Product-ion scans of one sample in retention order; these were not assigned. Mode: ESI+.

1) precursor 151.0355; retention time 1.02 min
66.0188 96
67.0186 21
68.0151 26
68.9820 100
69.9827 13
70.9790 22
82.0142 7
110.0083 57
111.0120 14
112.0066 10

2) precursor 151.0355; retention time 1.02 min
66.0186 79
67.0197 9
68.0166 11
68.9820 100
69.9823 14
70.9795 24
110.0081 46
111.0093 8
112.0057 12

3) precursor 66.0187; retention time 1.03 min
49.9984 4
50.9884 100
51.9843 93
53.0185 27
54.0336 11
55.9328 4
60.5118 93
61.0133 18
61.5094 23
64.0018 13

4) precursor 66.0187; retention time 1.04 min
50.9880 65
51.9844 64
52.5111 5
53.0183 29
55.5123 17
60.5114 100
61.0118 14
61.5107 8

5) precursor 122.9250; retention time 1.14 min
68.9830 11
122.9234 100

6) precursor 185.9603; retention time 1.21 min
124.9380 4
167.0184 3
185.9596 100

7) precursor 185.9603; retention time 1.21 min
124.9370 5
142.9451 2
167.9765 3
185.9600 100

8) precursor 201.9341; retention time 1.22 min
138.8643 1
201.9350 100

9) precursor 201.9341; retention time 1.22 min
140.9187 1
201.9342 100

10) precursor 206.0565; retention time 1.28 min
104.1016 2
146.9826 3
206.0553 100

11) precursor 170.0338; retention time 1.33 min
124.0813 4
152.0244 8
170.0342 100

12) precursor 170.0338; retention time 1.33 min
109.0717 2
152.0197 8
152.0355 3
153.0271 2
170.0341 100

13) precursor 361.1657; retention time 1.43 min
60.0802 18
127.0326 34
186.1071 53
187.1096 7
188.1034 6
230.0959 100
231.0973 12
232.0941 7

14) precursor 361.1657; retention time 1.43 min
60.0806 12
127.0314 19
186.1068 61
187.1079 10
230.0971 100
231.0986 9
232.0929 4

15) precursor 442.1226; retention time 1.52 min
72.0798 55
73.0836 6
97.0281 46
98.0294 5
118.0869 100
119.0892 9
152.0574 43
290.0865 4

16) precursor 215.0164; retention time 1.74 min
215.0158 100
215.0689 1
215.0986 1

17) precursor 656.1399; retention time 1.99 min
76.0221 8
97.0276 6
137.0450 100
138.0510 8
162.0208 5
179.0492 41
233.0602 9
308.0912 57
309.0963 5
310.0873 5
349.0547 11

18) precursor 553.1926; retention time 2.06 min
76.0199 17
130.0475 5
162.0215 25
179.0491 100
180.0507 6
181.0505 4
233.0593 22
245.0589 5
308.0913 66
309.0938 11
310.0872 9

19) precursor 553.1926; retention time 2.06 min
76.0212 22
130.0501 6
162.0239 18
163.0259 6
179.0488 100
180.0531 9
181.0471 7
233.0606 29
234.0598 4
298.0539 6
308.0926 64
309.0946 9
310.0874 6

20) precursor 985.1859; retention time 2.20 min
97.0303 8
136.0623 45
232.0814 33
428.0370 61
429.0404 16
444.0950 8
524.0560 100
525.0585 17
526.0586 5
542.0670 70
543.0680 13
664.1149 25
665.1225 13
666.1355 4

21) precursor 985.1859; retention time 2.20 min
97.0292 7
136.0611 57
232.0851 25
233.0829 4
348.0693 7
428.0369 84
429.0461 10
524.0577 100
525.0631 17
526.0455 5
542.0677 66
543.0726 13
544.0665 8
664.1134 38
665.1136 14
665.1325 7

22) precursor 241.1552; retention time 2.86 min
58.0631 11
74.0057 3
76.0172 3
76.0404 7
84.0419 3
84.0833 1
113.0297 5
116.0688 3
128.1057 6
144.1035 1
226.1455 1
233.0549 2
241.1548 100

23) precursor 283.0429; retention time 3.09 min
56.0469 4
71.0703 5
86.0065 6
108.0125 12
132.0104 38
134.0251 8
152.0367 100
153.0445 4
194.0477 6

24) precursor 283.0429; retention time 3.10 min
60.0422 9
70.0677 5
86.0061 5
108.0098 6
132.0099 39
134.0279 4
152.0374 100
154.0340 10
267.1580 5

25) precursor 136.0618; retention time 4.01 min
67.0263 2
136.0621 100

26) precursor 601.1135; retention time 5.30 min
130.0541 12
136.0649 15
136.9285 10
177.0331 89
202.0297 10
211.0198 11
213.1251 12
231.0467 21
235.0167 15
278.0325 10
288.0682 11
296.0391 16
369.0396 12
436.0446 28
454.0647 35
472.0688 100
473.0738 23
474.0674 13
508.0654 11
526.0755 62
584.0958 12
601.1127 37

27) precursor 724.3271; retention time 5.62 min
116.0706 100
117.0757 6
126.0544 18
138.0524 7
175.1058 5
186.0754 14
203.1035 33
204.0877 38
204.1055 8
300.1549 14
301.1570 6
318.1671 72
319.1703 13
521.2444 6

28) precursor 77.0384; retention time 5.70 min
77.0382 100

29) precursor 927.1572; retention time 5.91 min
252.0730 58
464.0819 100
465.0838 19

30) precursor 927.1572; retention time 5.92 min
252.0737 52
464.0813 100
465.0810 19

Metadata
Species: Homo sapiens
Acquired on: 6545 Q-TOF LC/MS
Sample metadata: strain: A549; material: lung cancer cell lysate
Dataset: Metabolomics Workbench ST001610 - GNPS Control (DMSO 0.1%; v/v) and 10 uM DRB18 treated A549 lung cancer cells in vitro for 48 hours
